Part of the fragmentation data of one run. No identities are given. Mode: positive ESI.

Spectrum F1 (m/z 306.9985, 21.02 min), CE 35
265.950 100
283.038 4
288.999 3
262.974 2

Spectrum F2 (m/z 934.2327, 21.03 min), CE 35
914.691 100
837.956 96
916.848 76
595.831 72
800.768 67
754.193 65
852.282 64
873.441 60
610.476 52
915.347 48

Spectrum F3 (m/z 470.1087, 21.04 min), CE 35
380.049 100
348.070 40
340.957 22
251.039 19
219.185 15
217.087 4
452.088 3
395.064 2

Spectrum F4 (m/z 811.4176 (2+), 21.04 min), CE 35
736.568 100
680.084 47
1164.517 18
737.578 14
787.861 12
788.590 12
681.046 9
1165.506 8
722.336 8
666.546 7

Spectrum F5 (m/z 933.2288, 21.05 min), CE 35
770.671 100
463.097 94
899.968 75
569.286 70
287.250 66
902.231 63
451.552 58
703.691 47
781.030 47
736.264 44

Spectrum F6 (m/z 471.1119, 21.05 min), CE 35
381.095 100
349.124 39
380.102 26
341.953 19
348.212 13
219.074 12
250.983 11
252.080 11
220.148 9
340.908 8

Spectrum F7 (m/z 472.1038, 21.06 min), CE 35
382.150 100
348.075 70
380.052 62
219.111 34
343.091 32
350.146 27
253.159 16
381.090 13
251.182 11
221.127 9

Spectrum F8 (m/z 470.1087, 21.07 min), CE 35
380.089 100
348.119 50
251.107 20
340.983 19
219.137 16
217.088 4
452.099 3
395.029 2

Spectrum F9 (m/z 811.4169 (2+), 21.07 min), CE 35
736.605 100
680.124 52
737.496 19
1164.524 17
722.607 14
788.697 13
666.088 13
787.904 10
1165.538 10
681.103 9

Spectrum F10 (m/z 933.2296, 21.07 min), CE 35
463.186 100
652.096 62
548.346 57
865.623 52
767.367 44
899.941 43
813.918 42
581.390 36
894.644 36
915.251 35

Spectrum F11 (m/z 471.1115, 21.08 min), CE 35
381.096 100
349.108 50
380.133 26
341.989 19
252.153 12
348.062 12
251.036 12
219.135 11
220.175 11
340.857 9

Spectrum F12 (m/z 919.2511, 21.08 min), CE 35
757.173 100
595.163 40
287.105 40
756.499 33
859.935 30
449.267 22
907.930 17
898.996 15
900.261 14
577.232 13

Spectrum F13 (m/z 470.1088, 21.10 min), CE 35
348.070 100
380.054 89
340.886 23
251.006 18
219.064 16
217.041 4
452.086 3
202.111 2

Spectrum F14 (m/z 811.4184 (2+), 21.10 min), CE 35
736.593 100
680.525 28
679.808 25
788.171 19
737.517 18
1164.588 16
722.620 12
666.040 12
1165.564 10
801.645 8

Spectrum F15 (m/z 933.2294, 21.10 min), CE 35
770.595 100
870.971 67
463.019 56
915.433 48
900.749 39
534.163 37
680.140 34
771.363 30
769.499 30
646.785 27

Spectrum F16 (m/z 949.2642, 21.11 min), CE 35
786.898 100
625.107 24
930.571 10
339.016 9
869.973 8
916.666 8
905.637 7
931.323 7
926.481 6
940.831 6

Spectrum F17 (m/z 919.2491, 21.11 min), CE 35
757.055 100
287.104 29
859.581 20
874.790 14
844.977 13
860.237 13
900.692 11
520.558 10
870.946 10
529.755 10

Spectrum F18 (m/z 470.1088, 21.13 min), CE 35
348.089 100
380.035 36
219.119 9
340.883 8
251.133 6

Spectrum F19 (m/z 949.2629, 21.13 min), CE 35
787.064 100
625.103 18
449.078 16
287.045 14
913.114 11
339.284 11
329.104 10
876.138 9
611.255 7
592.960 6

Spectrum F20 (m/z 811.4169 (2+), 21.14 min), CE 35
737.000 100
736.320 86
680.106 75
1164.543 25
788.098 25
722.677 18
680.999 17
1165.554 17
793.170 12
665.733 12

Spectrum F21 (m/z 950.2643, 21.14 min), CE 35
900.619 100
787.071 99
788.143 90
769.980 55
869.545 37
449.186 35
664.481 34
919.451 33
909.584 32
931.422 31

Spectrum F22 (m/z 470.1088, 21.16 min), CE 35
348.126 100
380.060 21
219.094 8
341.064 5
251.074 5

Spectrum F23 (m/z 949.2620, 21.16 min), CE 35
786.785 100
624.842 31
449.154 19
917.332 17
286.869 16
768.945 15
787.497 14
919.390 13
329.047 12
611.206 11

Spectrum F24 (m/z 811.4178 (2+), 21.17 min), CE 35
736.571 100
680.061 45
737.508 21
788.078 18
1164.536 16
1165.533 12
722.329 9
681.026 9
665.827 8
793.195 7

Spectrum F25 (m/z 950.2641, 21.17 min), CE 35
919.292 100
788.006 95
920.689 54
786.964 40
770.055 21
505.159 19
818.827 19
769.023 16
827.948 16
877.616 15

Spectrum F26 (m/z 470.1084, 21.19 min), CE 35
348.150 100
380.063 25
219.128 9
340.875 7
251.050 5

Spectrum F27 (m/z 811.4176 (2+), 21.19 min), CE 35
736.595 100
680.575 29
679.805 25
788.134 18
737.558 15
1164.572 15
722.692 13
666.130 12
1165.563 12
793.200 9

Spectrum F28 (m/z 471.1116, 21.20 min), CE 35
349.234 100
381.136 65
348.183 36
380.183 29
341.920 21
219.065 11
252.104 10
220.136 10
251.012 10
340.808 9

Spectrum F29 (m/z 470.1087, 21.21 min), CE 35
348.096 100
380.020 39
340.972 13
219.085 12
251.070 10

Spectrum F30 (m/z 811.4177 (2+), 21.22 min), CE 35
737.004 100
736.297 94
680.095 86
1164.499 29
722.637 21
680.967 18
1165.571 17
788.600 16
787.891 16
793.616 15

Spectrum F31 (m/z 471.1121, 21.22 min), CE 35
349.115 100
381.176 98
348.086 36
380.024 31
341.901 28
219.151 15
251.091 15
340.910 14
252.158 14
220.182 12

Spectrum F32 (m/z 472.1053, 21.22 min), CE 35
348.143 100
350.055 28
382.074 27
380.062 20
219.148 14
381.090 13
349.146 13
342.919 13
251.063 6
253.112 6

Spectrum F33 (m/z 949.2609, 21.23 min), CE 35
919.334 100
786.746 59
787.645 51
842.780 41
905.585 40
664.034 37
898.752 36
565.045 24
811.114 24
889.417 23

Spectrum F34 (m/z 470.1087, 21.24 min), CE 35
348.170 100
380.019 53
340.943 17
219.192 15
251.073 14
217.082 2

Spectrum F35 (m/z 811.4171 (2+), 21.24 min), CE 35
736.578 100
680.078 48
737.467 22
1164.515 16
788.115 15
681.020 10
722.678 9
1165.522 9
666.584 9
801.699 7

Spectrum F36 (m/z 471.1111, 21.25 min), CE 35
381.173 100
349.139 87
380.101 36
348.103 33
341.887 26
340.870 18
250.996 17
219.120 16
252.075 15
220.076 14

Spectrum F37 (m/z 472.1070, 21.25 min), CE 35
348.100 100
350.054 30
382.061 26
380.081 21
381.102 16
349.143 15
219.134 15
342.897 12
253.011 7
251.012 7

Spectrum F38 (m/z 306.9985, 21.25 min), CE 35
265.870 100
283.341 7
289.143 3

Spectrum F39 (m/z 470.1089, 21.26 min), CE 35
348.127 100
380.051 48
341.084 14
251.168 12
219.173 12
179.071 3

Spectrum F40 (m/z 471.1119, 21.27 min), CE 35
349.203 100
381.025 83
348.131 35
342.014 24
380.068 22
219.150 15
252.145 13
220.178 12
251.041 12
340.879 11

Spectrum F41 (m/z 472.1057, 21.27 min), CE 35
348.119 100
350.094 34
382.185 27
380.125 17
219.045 14
342.935 13
349.250 9
381.238 7
253.029 6
251.022 5

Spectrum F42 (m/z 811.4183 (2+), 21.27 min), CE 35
736.585 100
680.040 47
1164.604 16
722.633 14
737.546 13
788.608 11
787.863 11
680.977 9
1165.562 9
665.754 8

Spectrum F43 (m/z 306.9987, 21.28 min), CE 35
266.110 100
262.830 74
289.114 39
221.214 28
278.995 23
243.962 22
170.156 15
235.106 15
292.102 15
260.125 15

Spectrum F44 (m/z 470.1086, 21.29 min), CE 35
348.055 100
380.054 30
340.888 10
219.196 9
251.088 6

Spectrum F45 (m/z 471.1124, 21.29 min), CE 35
349.118 100
381.099 92
348.148 35
342.012 23
380.053 19
219.131 16
252.124 16
220.183 15
340.959 14
250.949 10

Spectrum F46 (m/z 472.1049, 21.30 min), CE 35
348.141 100
350.116 40
382.140 21
219.107 16
380.079 15
349.115 13
343.003 13
381.073 7
253.035 5
251.018 4

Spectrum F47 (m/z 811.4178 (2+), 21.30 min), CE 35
736.571 100
680.476 27
679.821 22
737.576 18
788.217 18
1164.534 14
666.072 13
722.552 13
1165.468 8
793.342 7

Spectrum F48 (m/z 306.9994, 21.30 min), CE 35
265.970 100
289.018 9
263.199 5
297.356 5
130.107 5
279.900 4
261.202 3
223.149 2

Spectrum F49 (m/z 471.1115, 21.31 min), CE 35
349.148 100
381.177 36
348.154 26
380.073 10
219.008 9
341.910 9
251.110 6
252.080 5
220.121 5
340.935 4

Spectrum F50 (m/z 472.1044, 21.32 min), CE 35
348.108 100
350.175 44
349.235 19
382.101 17
219.082 14
380.064 13
342.961 6
381.064 6
342.106 4
221.138 4

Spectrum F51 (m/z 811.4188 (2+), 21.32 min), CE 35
736.594 100
680.098 43
1164.549 17
737.554 14
787.802 12
793.585 11
788.616 11
680.969 11
722.637 10
801.717 8

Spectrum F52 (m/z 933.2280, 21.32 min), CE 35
463.078 100
693.955 47
798.454 30
911.554 27
553.712 24
771.305 17
769.711 16
483.234 16
709.410 16
480.182 15

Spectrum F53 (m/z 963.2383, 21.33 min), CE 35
952.129 100
945.390 60
463.268 56
801.346 46
525.297 36
873.125 36
944.231 28
669.421 23
768.519 21
287.197 20

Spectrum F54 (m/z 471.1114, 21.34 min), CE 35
349.120 100
348.196 45
381.076 34
380.015 8
342.012 8
340.833 8
220.115 6
251.094 6
219.082 6
252.089 5

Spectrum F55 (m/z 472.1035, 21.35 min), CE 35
348.073 100
350.080 53
349.109 23
382.108 12
219.184 11
380.015 11
342.894 7
381.051 6
341.899 3
221.143 3

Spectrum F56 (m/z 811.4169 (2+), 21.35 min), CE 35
736.583 100
680.056 45
788.133 19
737.429 19
1164.574 15
722.631 13
681.054 11
1165.574 10
666.039 10
801.723 8

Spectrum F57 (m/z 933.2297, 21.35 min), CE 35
770.666 100
463.049 87
693.171 48
915.272 37
800.292 24
919.528 22
812.444 21
459.017 21
576.905 20
871.410 19

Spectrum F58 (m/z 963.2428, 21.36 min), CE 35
656.206 100
873.504 78
800.049 71
938.502 66
755.597 52
933.068 45
450.526 44
718.783 43
661.298 43
651.575 42

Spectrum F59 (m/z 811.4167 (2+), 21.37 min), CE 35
736.597 100
680.122 52
788.123 21
737.529 17
1164.534 15
1165.513 12
666.555 9
681.088 8
723.069 8
1065.478 8

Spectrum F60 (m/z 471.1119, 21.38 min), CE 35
349.151 100
348.107 34
381.155 18
342.020 7
380.048 6
219.180 4
220.180 4
252.109 4
251.134 3

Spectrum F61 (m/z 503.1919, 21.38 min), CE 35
323.193 100
311.138 42
341.147 16
291.145 10
161.088 9
175.075 8
485.008 6
217.118 3
279.166 3
179.042 3

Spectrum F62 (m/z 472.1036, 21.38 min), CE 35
348.122 100
350.127 57
349.236 19
219.096 10
382.137 9
380.057 8
342.916 5
221.126 4
381.154 3
251.144 3

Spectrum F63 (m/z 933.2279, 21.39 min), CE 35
629.355 100
851.868 91
915.219 81
463.195 79
727.390 76
630.218 58
287.150 45
799.296 42
836.614 41
771.393 40

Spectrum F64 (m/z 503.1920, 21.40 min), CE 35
323.080 100
311.096 41
341.055 22
291.104 11
161.086 10
175.169 7
485.095 5
217.162 4
187.180 4
179.124 3

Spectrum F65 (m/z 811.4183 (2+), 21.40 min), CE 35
736.567 100
680.084 49
737.511 20
788.104 20
1164.570 15
722.639 15
681.036 11
1165.533 11
665.793 9
1065.453 7

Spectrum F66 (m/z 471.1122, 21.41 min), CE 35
349.161 100
348.081 32
381.192 16
380.131 7
220.177 6
342.021 6
219.081 5
340.820 3
252.177 3

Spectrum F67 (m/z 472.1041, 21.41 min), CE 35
348.080 100
350.180 43
349.278 17
219.075 9
382.085 8
380.038 7
342.948 5
221.151 3
381.091 2

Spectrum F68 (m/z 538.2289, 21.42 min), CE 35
502.794 100
341.078 34
311.133 31
323.123 25
358.948 16
329.140 4
279.215 2
193.050 2
519.912 2
376.141 2

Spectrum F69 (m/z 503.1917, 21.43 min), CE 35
323.118 100
311.222 42
341.071 23
291.220 11
161.174 10
175.204 9
485.082 5
217.090 4
187.148 4
179.173 3

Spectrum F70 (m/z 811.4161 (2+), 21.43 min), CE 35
736.578 100
679.836 30
680.586 28
737.539 20
1164.555 17
666.081 15
722.717 14
1165.552 12
788.544 10
787.840 9

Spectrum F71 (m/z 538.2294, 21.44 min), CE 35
502.900 100
341.179 34
311.190 32
323.227 29
358.976 20
502.199 10
329.054 5
358.369 3
279.197 3
472.904 3

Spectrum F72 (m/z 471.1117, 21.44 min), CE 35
349.141 100
348.121 31
381.045 23
341.905 8
379.974 7
219.059 6
220.031 6
251.137 3
340.841 3
252.155 3

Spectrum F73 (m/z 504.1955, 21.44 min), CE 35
324.237 100
312.156 45
323.170 27
342.179 20
311.245 19
486.002 19
292.262 18
414.206 11
161.190 10
340.933 9

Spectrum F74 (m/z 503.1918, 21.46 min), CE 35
323.130 100
311.096 41
341.012 19
291.169 12
161.121 11
485.155 7
175.208 7
217.101 4
187.173 3
279.193 3

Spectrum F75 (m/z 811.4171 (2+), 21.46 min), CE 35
736.582 100
680.518 28
679.847 24
737.489 18
1164.535 16
666.037 14
788.484 12
722.644 11
787.843 9
1165.518 8

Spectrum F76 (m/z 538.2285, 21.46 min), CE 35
502.904 100
311.082 34
341.151 34
323.167 31
358.814 24
502.162 15
329.169 5
279.038 4
193.223 3
161.065 3

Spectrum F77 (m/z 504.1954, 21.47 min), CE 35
324.090 100
312.224 50
323.083 36
311.197 28
485.972 26
342.149 22
292.120 12
176.112 8
341.066 8
175.216 8

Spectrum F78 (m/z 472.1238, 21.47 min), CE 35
348.130 100
350.160 16
382.100 6
219.132 5
380.114 5
342.893 4
349.153 3

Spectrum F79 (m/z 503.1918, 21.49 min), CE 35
323.129 100
311.161 44
341.023 18
291.261 10
485.012 10
161.037 9
175.074 9
217.053 3
279.202 3
187.112 3

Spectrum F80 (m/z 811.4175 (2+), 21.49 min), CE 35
736.601 100
680.143 45
737.514 18
788.106 16
666.117 14
1164.517 14
1165.545 9
681.095 8
722.373 7
1065.572 7

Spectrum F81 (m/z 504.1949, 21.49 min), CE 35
324.143 100
312.180 43
323.052 36
486.077 24
342.165 17
311.186 14
341.163 13
292.186 12
162.158 8
489.269 8

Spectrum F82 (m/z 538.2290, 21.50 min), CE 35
502.986 100
340.969 38
311.178 31
323.201 27
358.912 18
502.221 12
329.218 6
376.408 3
519.783 3
279.173 3

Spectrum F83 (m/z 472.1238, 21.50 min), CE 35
348.068 100
350.135 13
219.183 7
380.058 5
382.087 5
343.030 3
462.307 2

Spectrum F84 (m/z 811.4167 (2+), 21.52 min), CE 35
737.018 100
736.313 76
680.041 74
1164.530 25
788.128 25
1165.575 18
793.253 13
681.074 13
723.039 12
1065.458 11

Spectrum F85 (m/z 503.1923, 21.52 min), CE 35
323.105 100
311.116 45
341.222 21
291.148 14
175.203 9
161.096 8
485.126 8
217.117 4
179.140 4
279.128 3

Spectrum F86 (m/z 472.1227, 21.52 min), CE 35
348.139 100
350.206 20
219.107 9
382.098 7
349.157 6
380.132 5
343.024 4
381.197 3
454.096 2
462.670 2

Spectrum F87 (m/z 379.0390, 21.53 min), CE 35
310.974 100
310.003 36

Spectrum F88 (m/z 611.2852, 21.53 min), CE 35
449.199 100
398.244 97
448.161 42
397.258 38
578.237 27
399.203 18
450.248 18
195.123 15
366.285 12
437.261 11

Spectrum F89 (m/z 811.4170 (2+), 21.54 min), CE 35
736.569 100
680.514 29
679.803 26
737.565 19
1164.543 18
788.151 17
722.582 12
666.057 11
793.477 10
1165.539 10

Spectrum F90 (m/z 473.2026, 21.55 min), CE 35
349.154 100
207.055 88
455.019 55
348.074 35
454.223 23
437.122 13
351.101 13
340.991 11
249.013 11
225.164 8

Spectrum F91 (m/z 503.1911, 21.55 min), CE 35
323.129 100
311.228 28
341.025 24
485.040 13
291.194 12
175.090 8
161.051 7
217.040 5
471.104 4
387.225 3

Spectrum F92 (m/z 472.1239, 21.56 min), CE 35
348.094 100
350.070 21
382.093 10
380.170 9
219.025 7
342.859 6
340.061 5
454.139 4
338.892 4
349.103 3

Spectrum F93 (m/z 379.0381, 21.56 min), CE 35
311.017 100
310.124 42

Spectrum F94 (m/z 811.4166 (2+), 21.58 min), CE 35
736.578 100
680.030 45
737.510 20
1164.521 18
722.659 14
787.821 13
1165.616 11
680.990 10
666.459 9
793.161 8

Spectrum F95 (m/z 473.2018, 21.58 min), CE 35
207.196 100
454.973 73
349.200 48
348.095 35
454.069 15
189.197 15
436.478 12
248.963 11
437.122 10
382.174 8

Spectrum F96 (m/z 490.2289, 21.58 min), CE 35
472.043 100
472.799 76
328.150 29
310.358 29
446.265 19
443.896 18
308.213 18
454.919 15
459.226 15
324.255 15

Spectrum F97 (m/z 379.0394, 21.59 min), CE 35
310.978 100
310.012 28

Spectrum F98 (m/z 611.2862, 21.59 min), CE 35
449.188 100
398.299 92
397.334 48
448.194 44
578.213 34
450.188 17
195.081 15
399.327 15
437.210 13
579.225 10

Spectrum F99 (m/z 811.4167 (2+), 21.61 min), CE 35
736.604 100
680.079 50
737.488 21
788.184 19
1164.491 15
666.082 14
1165.519 12
680.872 11
722.991 10
722.369 8

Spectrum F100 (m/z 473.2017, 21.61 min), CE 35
207.063 100
455.028 79
349.115 29
348.106 26
436.802 21
454.350 20
248.955 20
230.997 14
453.534 12
342.836 12

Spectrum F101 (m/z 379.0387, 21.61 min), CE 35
311.049 100
310.055 44

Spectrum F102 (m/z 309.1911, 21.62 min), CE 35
281.012 100
245.067 87
281.986 68
246.038 57
266.958 33
244.057 28
291.212 22
204.026 19
203.110 18
268.053 18

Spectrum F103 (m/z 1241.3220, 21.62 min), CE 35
833.063 100
1108.617 63
1131.240 53
1129.954 33
1026.493 31
743.118 27
1222.838 26
1154.577 26
1079.387 25
1063.702 25

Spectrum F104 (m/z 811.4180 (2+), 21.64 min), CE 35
736.598 100
680.092 46
1164.546 17
737.605 16
788.528 12
1165.502 11
681.030 11
722.707 9
801.739 8
666.480 8

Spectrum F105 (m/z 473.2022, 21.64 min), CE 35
207.166 100
455.132 71
349.176 35
454.266 34
248.983 20
189.076 15
437.044 11
383.048 10
348.005 10
231.021 9

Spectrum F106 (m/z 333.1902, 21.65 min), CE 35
308.029 100
315.240 98
318.088 80
287.128 71
250.015 52
312.310 48
301.038 44
289.064 42
317.127 36
305.096 35

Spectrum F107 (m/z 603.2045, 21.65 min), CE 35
586.137 100
348.125 6
506.175 4
417.162 3

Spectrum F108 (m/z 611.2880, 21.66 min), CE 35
398.294 100
449.234 95
397.267 40
448.212 38
578.234 26
450.318 15
195.130 13
399.353 12
437.153 12
366.238 10

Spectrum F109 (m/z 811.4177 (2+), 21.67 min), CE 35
736.336 100
737.057 91
680.548 54
679.868 43
788.126 33
1164.562 28
722.654 21
1165.592 19
665.784 14
801.772 13

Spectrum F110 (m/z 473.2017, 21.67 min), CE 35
455.050 100
207.104 88
349.122 46
454.439 26
436.781 21
348.295 21
429.215 17
149.136 13
382.938 12
351.051 12

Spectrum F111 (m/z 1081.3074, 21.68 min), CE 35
918.190 100
1037.464 96
654.343 87
1064.504 74
905.214 67
966.129 65
752.491 61
1010.669 29
893.578 22

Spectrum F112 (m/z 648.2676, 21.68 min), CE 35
293.196 100
380.236 75
630.145 67
612.196 35
438.169 23
356.181 19
269.236 19
444.106 18
248.104 16
267.141 13

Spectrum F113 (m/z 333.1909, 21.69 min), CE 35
317.996 100
315.022 96
287.110 85
303.901 76
316.866 72
304.962 67
305.947 57
307.881 51
274.789 40
250.187 34

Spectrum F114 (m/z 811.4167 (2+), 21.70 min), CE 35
736.603 100
680.132 51
788.085 19
1164.521 17
737.539 16
722.704 15
666.112 12
1165.557 9
1065.422 8
793.139 7

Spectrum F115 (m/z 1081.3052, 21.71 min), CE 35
1010.459 100
725.553 57
879.342 33
1039.958 28
901.289 25
822.907 22
811.524 17

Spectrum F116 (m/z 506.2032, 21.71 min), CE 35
344.259 100
177.062 96
488.049 71
474.096 52
307.988 23
490.057 19
378.126 19
377.002 17
293.086 12
460.017 12

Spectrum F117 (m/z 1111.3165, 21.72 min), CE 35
1092.534 100
913.628 98
1055.881 83
1096.616 75
1052.699 68
840.803 63
1024.870 47
738.370 46
478.209 44
1062.148 32

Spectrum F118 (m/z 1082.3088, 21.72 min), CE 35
964.548 100
999.541 87
1050.375 56
805.548 50
925.908 43
990.090 33
942.941 32
879.250 31
1007.631 28
1010.473 27

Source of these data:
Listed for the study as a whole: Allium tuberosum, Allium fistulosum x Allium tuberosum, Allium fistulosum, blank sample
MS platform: LTQ-FT (Thermo Fisher Scientific)
Sample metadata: cultivar: Nissatonegi; organism: Allium fistulosum; tissue: leaf
Title: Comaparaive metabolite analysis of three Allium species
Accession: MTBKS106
